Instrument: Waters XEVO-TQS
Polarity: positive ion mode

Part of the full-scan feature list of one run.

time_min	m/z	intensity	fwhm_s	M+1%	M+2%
2.53	217.384	3.2e6	20	-	-
2.53	118.252	3.1e6	10	-	-
2.53	117.867	3.1e6	31	-	-
2.53	218.921	2.8e6	27	-	-
2.53	198.878	2.6e6	16	-	-
2.53	283.148	2.6e6	24	-	-
2.53	227.566	2.4e6	8	-	-
2.53	223.212	2.2e6	27	-	-
2.57	234.930	3.8e6	16	-	-
2.57	324.833	3.5e6	39	-	-
2.57	326.754	3.3e6	53	-	-
2.57	149.376	3.3e6	55	-	-
2.57	150.016	3.2e6	61	-	-
2.57	234.610	3.1e6	49	-	-
2.57	221.995	2.8e6	24	-	-
2.57	199.390	2.7e6	29	-	-
2.57	227.694	2.6e6	20	-	-
2.60	236.851	3.1e6	8	-	-
2.60	326.690	3.1e6	29	-	-
2.60	236.787	3.0e6	49	-	-
2.60	322.848	2.8e6	24	-	-
2.60	295.699	2.8e6	33	-	-
2.60	118.316	2.6e6	18	-	-
2.60	325.089	2.2e6	22	-	-
2.60	178.962	1.9e6	14	-	-
2.63	195.099	3.4e6	33	-	-
2.63	236.979	2.9e6	63	-	-
2.63	234.802	2.8e6	29	-	-
2.63	176.721	2.6e6	16	-	-
2.63	239.093	2.5e6	43	-	-
2.67	238.324	3.8e6	114	-	-
2.67	234.866	3.0e6	45	-	-
2.67	239.349	2.7e6	18	-	-
2.70	222.251	4.0e6	47	-	-
2.70	222.507	3.9e6	16	-	-
2.70	87.767	3.2e6	53	-	-
2.70	129.075	3.2e6	12	-	-
2.70	218.857	3.0e6	20	-	-
2.70	148.415	2.8e6	41	-	-
2.70	311.258	2.4e6	14	-	-
2.70	113.641	2.3e6	14	-	-
2.70	294.482	2.3e6	22	-	-
2.70	198.814	2.2e6	12	-	-
2.74	193.947	3.1e6	14	-	-
2.74	128.755	2.6e6	43	-	-
2.74	223.980	2.6e6	33	-	-
2.74	237.043	2.5e6	22	-	-
2.74	224.300	2.3e6	22	-	-
2.74	283.404	2.3e6	14	-	-
2.77	237.300	3.3e6	16	-	-
2.77	220.906	2.3e6	16	-	-
2.80	235.122	4.1e6	104	-	-
2.80	113.833	3.1e6	75	-	-
2.80	113.705	2.8e6	16	-	-
2.80	118.124	2.6e6	16	-	-
2.80	235.058	2.6e6	37	-	-
2.84	181.651	7.5e6	12	-	-
2.84	181.587	3.0e6	16	-	-
2.84	223.852	2.5e6	12	-	-
2.84	217.448	2.4e6	12	-	-
2.84	178.706	2.2e6	22	-	-
2.84	157.829	2.2e6	18	-	-
2.87	182.228	1.6e7	12	-	-
2.87	181.972	1.5e7	12	-	-
2.87	182.164	1.4e7	10	-	-
2.87	182.356	1.4e7	12	-	-
2.87	182.292	1.4e7	12	-	-
2.87	181.908	1.4e7	12	-	-
2.87	182.036	1.3e7	10	-	-
2.87	181.844	1.3e7	12	-	-
2.87	182.420	1.3e7	12	-	-
2.87	182.100	1.3e7	12	-	-
2.87	182.484	1.2e7	12	-	-
2.87	181.780	1.0e7	12	-	-
2.87	182.548	8.6e6	12	-	-
2.87	182.612	7.4e6	12	-	-
2.87	181.716	6.9e6	12	-	-
2.87	182.676	4.9e6	10	-	-
2.87	176.977	4.0e6	100	-	-
2.87	183.060	3.8e6	20	-	-
2.87	324.833	3.1e6	12	-	-
2.87	183.381	3.0e6	14	-	-
2.87	183.188	3.0e6	8	-	-
2.87	129.139	2.8e6	22	-	-
2.87	182.804	2.7e6	20	-	-
2.87	161.351	2.7e6	24	-	-
2.87	158.277	2.7e6	41	-	-
2.87	194.011	2.4e6	45	-	-
2.91	118.252	3.4e6	12	-	-
2.91	326.818	3.2e6	20	-	-
2.91	217.256	3.1e6	57	-	-
2.91	198.750	2.9e6	22	-	-
2.91	311.130	2.9e6	75	-	-
2.91	238.452	2.8e6	29	-	-
2.91	114.153	2.5e6	18	-	-
2.91	219.434	2.1e6	22	-	-
2.94	117.995	3.8e6	67	-	-
2.94	235.250	3.7e6	80	-	-
2.94	324.961	3.4e6	18	-	-
2.94	176.913	3.1e6	55	-	-
2.94	323.040	2.7e6	22	-	-
2.94	284.813	1.9e6	22	-	-
2.97	176.785	3.5e6	41	-	-
2.97	234.930	3.0e6	43	-	-
2.97	149.824	2.7e6	73	-	-
2.97	99.551	2.4e6	35	-	-
2.97	324.577	2.2e6	14	-	-
3.01	236.915	3.0e6	57	-	-
3.01	170.701	2.7e6	82	-	-
3.01	227.566	2.7e6	33	-	-
3.01	237.171	2.4e6	20	-	-
3.01	178.962	2.3e6	39	-	-
3.01	129.011	2.2e6	51	-	-
3.01	177.361	2.1e6	20	-	-
3.04	195.099	3.1e6	43	-	-
3.04	150.208	3.0e6	57	-	-
3.04	311.194	2.9e6	33	-	-
3.04	283.340	2.0e6	16	-	-
3.08	179.026	2.2e6	18	-	-
3.08	161.479	2.1e6	16	-	-
3.11	160.647	3.6e6	61	-	-
3.11	221.867	2.9e6	41	-	-
3.11	234.866	2.6e6	24	-	-
3.11	236.787	2.5e6	27	-	-
3.11	295.827	2.5e6	57	-	-
3.11	138.745	2.4e6	14	-	-
3.14	176.849	2.9e6	41	-	-
3.14	296.083	2.6e6	10	-	-
3.14	222.379	2.6e6	47	-	-
3.14	237.107	2.5e6	49	-	-
3.14	158.085	2.4e6	39	-	-
3.14	195.356	2.3e6	24	-	-
3.18	160.711	4.5e6	59	-	-
3.18	87.831	3.7e6	155	-	-
3.18	88.408	3.5e6	24	-	-
3.18	218.921	2.5e6	31	-	-
3.18	171.597	2.4e6	20	-	-
3.18	292.561	2.3e6	45	-	-
3.18	282.956	2.3e6	18	-	-
3.18	283.148	2.2e6	53	-	-
3.18	128.819	2.2e6	33	-	-
3.21	148.543	3.4e6	65	-	-
3.21	157.957	3.3e6	24	-	-
3.21	282.828	3.1e6	37	-	-
3.21	128.947	3.0e6	10	-	-
3.21	194.459	2.2e6	24	-	-
3.21	283.532	2.0e6	27	-	-
3.25	148.607	2.9e6	18	-	-
3.25	148.479	2.4e6	16	-	-
3.25	181.267	2.4e6	20	-	-
3.25	194.523	2.0e6	8	-	-
3.28	158.149	3.8e6	29	-	-
3.28	149.376	3.6e6	16	-	-
3.28	237.235	2.6e6	41	-	-
3.28	239.285	2.5e6	14	-	-
3.28	221.611	1.8e6	12	-	-
3.31	194.971	3.8e6	33	-	-
3.31	217.192	3.1e6	63	-	-
3.31	283.084	2.7e6	39	-	-
3.31	179.218	2.3e6	33	-	-
3.31	221.034	2.2e6	12	-	-
3.31	177.041	2.2e6	35	-	-
3.35	199.070	3.9e6	57	-	-
3.35	219.241	3.4e6	55	-	-
3.35	194.843	3.3e6	39	-	-
3.35	282.892	3.0e6	29	-	-
3.35	239.157	2.8e6	12	-	-
3.35	311.258	2.2e6	10	-	-
3.38	194.395	3.2e6	49	-	-
3.38	296.147	2.7e6	45	-	-
3.38	177.361	2.3e6	16	-	-
3.38	129.203	2.2e6	18	-	-
3.42	195.035	3.7e6	61	-	-
3.42	144.124	3.1e6	51	-	-
3.42	198.814	2.7e6	55	-	-
3.42	293.714	2.4e6	27	-	-
3.42	322.976	2.0e6	24	-	-
3.45	87.703	3.3e6	59	-	-
3.45	158.277	2.5e6	24	-	-
3.45	219.049	2.4e6	22	-	-
3.45	324.705	2.2e6	27	-	-
3.45	216.744	2.0e6	12	-	-
3.45	344.491	1.9e6	12	-	-
3.48	193.755	3.2e6	37	-	-
3.48	283.212	3.0e6	27	-	-
3.48	73.613	3.0e6	86	-	-
3.48	117.867	3.0e6	24	-	-
3.48	128.755	2.7e6	16	-	-
3.48	117.739	2.5e6	14	-	-
3.48	295.891	2.5e6	22	-	-
3.48	161.415	2.5e6	10	-	-
3.48	296.275	2.5e6	14	-	-
3.48	172.110	2.5e6	16	-	-
3.48	176.849	2.3e6	29	-	-
3.48	237.300	2.1e6	14	-	-
3.48	100.512	1.6e6	18	-	-
3.52	295.763	3.0e6	45	-	-
3.52	311.194	2.8e6	33	-	-
3.52	296.083	2.7e6	18	-	-
3.52	149.888	2.7e6	14	-	-
3.52	222.187	2.7e6	55	-	-
3.52	292.561	2.5e6	8	-	-
3.52	129.139	2.3e6	16	-	-
3.52	326.754	2.3e6	18	-	-
3.52	129.267	1.8e6	16	-	-
3.55	114.153	3.2e6	31	-	-
3.55	311.066	2.9e6	16	-	-
3.55	294.162	1.9e6	27	-	-
3.59	179.090	3.3e6	71	-	-
3.59	113.705	2.3e6	49	-	-
3.59	118.316	2.3e6	22	-	-
3.59	179.154	2.2e6	29	-	-
3.62	129.011	3.5e6	35	-	-
3.62	195.292	3.4e6	37	-	-
3.62	150.272	2.6e6	31	-	-
3.62	278.153	1.7e6	20	-	-
3.65	233.329	3.5e6	33	-	-
3.65	217.256	2.7e6	27	-	-
3.65	325.089	2.7e6	24	-	-
3.65	193.883	2.4e6	33	-	-
3.65	181.139	2.2e6	10	-	-
3.69	295.699	4.3e6	120	-	-
3.69	219.113	3.6e6	141	-	-
3.69	158.085	2.9e6	14	-	-
3.72	217.320	2.9e6	59	-	-
3.72	239.349	2.9e6	16	-	-
3.72	327.266	2.9e6	18	-	-
3.72	195.035	2.6e6	57	-	-
3.72	327.202	2.6e6	31	-	-
3.72	194.907	2.6e6	12	-	-
3.72	195.356	2.3e6	24	-	-
3.72	234.866	2.1e6	16	-	-
3.76	130.996	3.3e6	24	-	-
3.76	283.020	3.2e6	39	-	-
3.76	236.787	2.2e6	18	-	-
3.76	180.819	1.6e6	14	-	-
3.79	130.932	4.7e6	8	-	-
3.79	295.955	3.6e6	57	-	-
3.79	218.985	3.2e6	96	-	-
3.79	327.138	2.5e6	57	-	-
3.79	239.221	2.5e6	18	-	-
3.79	310.746	2.3e6	18	-	-
3.79	177.425	2.1e6	55	-	-
3.79	283.276	1.9e6	24	-	-
3.79	194.587	1.6e6	20	-	-
3.82	224.300	3.3e6	35	-	-
3.82	234.994	3.0e6	61	-	-
3.82	235.058	2.6e6	61	-	-
3.82	234.930	2.5e6	14	-	-
3.82	158.149	2.4e6	47	-	-
3.82	218.921	2.2e6	18	-	-
3.82	139.065	2.2e6	10	-	-
3.86	326.818	3.1e6	18	-	-
3.86	311.002	2.8e6	124	-	-
3.86	150.400	2.8e6	20	-	-
3.86	194.011	2.7e6	20	-	-
3.86	128.690	2.7e6	12	-	-
3.86	283.404	2.0e6	20	-	-
3.86	223.148	1.9e6	20	-	-
3.86	282.956	1.9e6	18	-	-
3.86	216.872	1.8e6	22	-	-
3.89	222.507	2.9e6	20	-	-
3.89	161.415	2.8e6	24	-	-
3.89	198.942	2.6e6	31	-	-
3.89	283.340	2.4e6	29	-	-
3.93	161.351	3.8e6	27	-	-
3.93	194.203	3.7e6	188	-	-
3.93	157.893	3.1e6	27	-	-
3.93	160.647	2.9e6	33	-	-
3.93	117.931	2.1e6	18	-	-
3.93	226.349	1.8e6	20	-	-
3.93	117.867	1.8e6	16	-	-
3.96	199.198	3.3e6	55	-	-
3.96	224.044	3.2e6	35	-	-
3.96	281.419	2.9e6	51	-	-
3.96	221.675	2.8e6	18	-	-
3.96	224.172	2.5e6	12	-	-
3.96	283.212	2.0e6	24	-	-
3.96	68.746	1.6e6	14	-	-
3.99	222.187	4.6e6	77	-	-
3.99	114.025	4.1e6	73	-	-
3.99	199.326	3.6e6	145	-	-
3.99	177.361	2.8e6	51	-	-
3.99	311.066	2.4e6	41	-	-
3.99	234.738	2.3e6	20	-	-
3.99	182.484	2.1e6	29	-	-
3.99	235.250	2.0e6	33	-	-
3.99	158.085	1.9e6	20	-	-
4.03	177.489	2.3e6	18	-	-
4.06	176.785	2.6e6	29	-	-
4.06	113.769	2.5e6	53	-	-
4.06	178.898	2.4e6	61	-	-
4.06	296.083	2.3e6	29	-	-
4.06	128.498	2.0e6	14	-	-
4.10	118.252	4.2e6	73	-	-
4.10	219.177	3.2e6	71	-	-
4.10	114.281	3.1e6	18	-	-
4.10	227.566	2.7e6	41	-	-
4.10	194.395	2.4e6	22	-	-
4.10	181.651	2.4e6	37	-	-
4.10	327.010	2.1e6	12	-	-
4.10	310.938	2.0e6	20	-	-
4.10	236.723	2.0e6	14	-	-
4.10	221.227	1.9e6	12	-	-
4.13	177.297	3.8e6	86	-	-
4.13	177.233	3.5e6	39	-	-
4.13	195.099	3.2e6	51	-	-
4.13	129.075	2.8e6	51	-	-
4.13	218.793	2.2e6	20	-	-
4.13	179.346	1.9e6	14	-	-
4.16	295.763	2.7e6	10	-	-
4.16	198.814	2.0e6	22	-	-
4.16	311.579	1.7e6	22	-	-
4.20	283.468	3.5e6	27	-	-
4.20	198.878	3.0e6	59	-	-
4.20	128.819	2.4e6	35	-	-
4.20	128.690	2.2e6	14	-	-
4.20	194.459	2.1e6	14	-	-
4.20	87.575	2.0e6	18	-	-
4.23	129.203	3.2e6	27	-	-
4.23	113.961	3.1e6	149	-	-
4.23	177.169	2.8e6	84	-	-
4.23	194.971	2.8e6	41	-	-
4.23	282.892	2.5e6	55	-	-
4.27	219.434	4.5e6	29	-	-
4.27	177.041	2.8e6	69	-	-
4.30	117.867	2.7e6	18	-	-
4.30	178.770	2.5e6	31	-	-
4.30	282.764	2.3e6	12	-	-
4.30	117.931	2.1e6	10	-	-
4.30	344.298	1.9e6	10	-	-
4.33	222.315	5.3e6	20	-	-
4.33	239.157	2.3e6	37	-	-
4.33	220.970	2.2e6	16	-	-
4.37	222.443	3.6e6	43	-	-
4.37	327.202	2.7e6	35	-	-
4.37	293.714	2.7e6	59	-	-
4.37	344.363	2.5e6	14	-	-
4.40	194.331	3.6e6	131	-	-
4.40	194.779	3.4e6	31	-	-
4.40	219.305	3.1e6	16	-	-
4.40	176.913	3.0e6	20	-	-
4.40	309.017	2.9e6	41	-	-
4.40	118.188	2.3e6	41	-	-
4.40	199.518	2.1e6	33	-	-
4.44	226.670	3.1e6	39	-	-
4.44	193.883	2.4e6	20	-	-
4.44	323.104	2.4e6	16	-	-
4.44	149.440	2.3e6	16	-	-
4.47	176.849	3.0e6	31	-	-
4.47	283.276	2.7e6	14	-	-
4.47	226.093	2.7e6	20	-	-
4.47	148.287	2.5e6	29	-	-
4.50	87.767	3.5e6	100	-	-
4.50	114.345	3.4e6	43	-	-
4.50	148.479	2.3e6	14	-	-
4.54	179.026	3.6e6	41	-	-
4.54	239.093	3.0e6	14	-	-
4.54	179.346	2.9e6	24	-	-
4.54	325.345	2.8e6	14	-	-
4.54	114.281	2.5e6	16	-	-
4.54	327.266	2.5e6	35	-	-
4.54	224.364	2.3e6	22	-	-
4.54	150.336	1.9e6	12	-	-
4.57	149.888	4.6e6	10	-	-
4.57	87.703	3.7e6	63	-	-
4.57	74.446	3.5e6	212	-	-
4.57	73.613	3.5e6	27	-	-
4.57	194.267	3.5e6	167	-	-
4.57	294.034	3.4e6	35	-	-
4.57	216.936	3.2e6	14	-	-
4.57	149.376	3.2e6	29	-	-
4.61	281.419	5.4e6	49	-	-
4.61	239.028	3.9e6	22	-	-
4.61	149.312	3.8e6	29	-	-
4.61	198.878	2.9e6	29	-	-
4.61	195.164	2.7e6	10	-	-
4.61	294.418	2.7e6	12	-	-
4.61	178.642	2.5e6	45	-	-
4.61	117.803	2.2e6	24	-	-
4.64	114.217	3.4e6	55	-	-
4.64	326.754	3.4e6	29	-	-
4.64	194.651	2.8e6	31	-	-
4.64	326.882	2.7e6	53	-	-
4.64	150.272	2.6e6	37	-	-
4.64	129.139	2.5e6	33	-	-
4.67	222.123	4.5e6	151	-	-
4.67	221.803	4.2e6	20	-	-
4.67	221.931	4.2e6	230	-	-
4.67	118.252	3.7e6	10	-	-
4.67	113.897	3.5e6	14	-	-
4.67	114.025	2.5e6	14	-	-
4.71	216.744	4.3e6	22	-	-
4.71	326.690	3.7e6	29	-	-
4.71	194.907	2.9e6	49	-	-
4.71	222.507	2.9e6	51	-	-
4.71	56.193	2.7e6	12	-	-
4.71	216.808	2.7e6	57	-	-
4.74	113.833	3.2e6	63	-	-
4.74	322.912	3.2e6	8	-	-
